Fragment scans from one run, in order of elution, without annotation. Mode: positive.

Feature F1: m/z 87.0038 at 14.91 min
m/z (Th) | int
----- | -----
76.999 | 39
82.979 | 27
84.018 | 100
87.002 | 31

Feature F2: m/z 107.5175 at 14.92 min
m/z (Th) | int
----- | -----
86.006 | 100
87.004 | 34
87.066 | 7
93.021 | 77
95.012 | 46
97.951 | 9
99.014 | 11
102.947 | 9
103.008 | 8
103.954 | 7
105.015 | 13

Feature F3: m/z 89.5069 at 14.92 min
m/z (Th) | int
----- | -----
77.998 | 5
86.006 | 12
87.004 | 100

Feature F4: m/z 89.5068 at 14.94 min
m/z (Th) | int
----- | -----
77.998 | 8
86.004 | 6
87.004 | 100

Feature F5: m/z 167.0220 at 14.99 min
m/z (Th) | int
----- | -----
80.047 | 5
83.935 | 3
84.959 | 100
86.956 | 4
90.903 | 8
90.949 | 3
92.899 | 6
100.991 | 5
102.948 | 5
102.970 | 11
109.061 | 8
111.943 | 6
111.970 | 4
116.010 | 8
119.000 | 5
119.959 | 4
120.085 | 11
125.990 | 4
126.078 | 6
127.976 | 6
130.962 | 4
131.966 | 4
140.948 | 5
140.985 | 3
141.975 | 4
142.974 | 5
143.988 | 3
144.044 | 6
144.955 | 5
144.984 | 11
145.968 | 4
149.941 | 4
158.989 | 7
159.982 | 5
162.002 | 4
164.971 | 6

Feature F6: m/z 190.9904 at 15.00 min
m/z (Th) | int
----- | -----
80.947 | 11
92.899 | 12
97.942 | 9
98.976 | 12
102.948 | 24
115.957 | 10
121.967 | 16
123.965 | 14
125.966 | 24
131.975 | 14
132.985 | 14
134.969 | 9
136.953 | 12
139.985 | 9
143.971 | 10
146.975 | 10
148.087 | 10
148.953 | 24
148.991 | 24
149.013 | 18
150.934 | 9
153.009 | 10
154.096 | 16
160.910 | 10
160.983 | 11
163.975 | 9
164.988 | 100
165.977 | 16
166.983 | 13
167.957 | 11
168.981 | 9
169.960 | 17
172.968 | 12
178.971 | 12
188.949 | 12
189.005 | 11

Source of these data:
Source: Mus musculus
Mass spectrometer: maXis
Preparation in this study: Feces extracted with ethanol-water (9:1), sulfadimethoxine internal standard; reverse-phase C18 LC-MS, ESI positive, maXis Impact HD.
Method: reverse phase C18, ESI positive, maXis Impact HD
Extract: ethanol-water (9:1)
Time: 6 months
Treatment: high-fat diet
Strain: C57Bl/6
Antibiotics: none
Material: feces
Health: NASH, obese, no b or t cells
Study: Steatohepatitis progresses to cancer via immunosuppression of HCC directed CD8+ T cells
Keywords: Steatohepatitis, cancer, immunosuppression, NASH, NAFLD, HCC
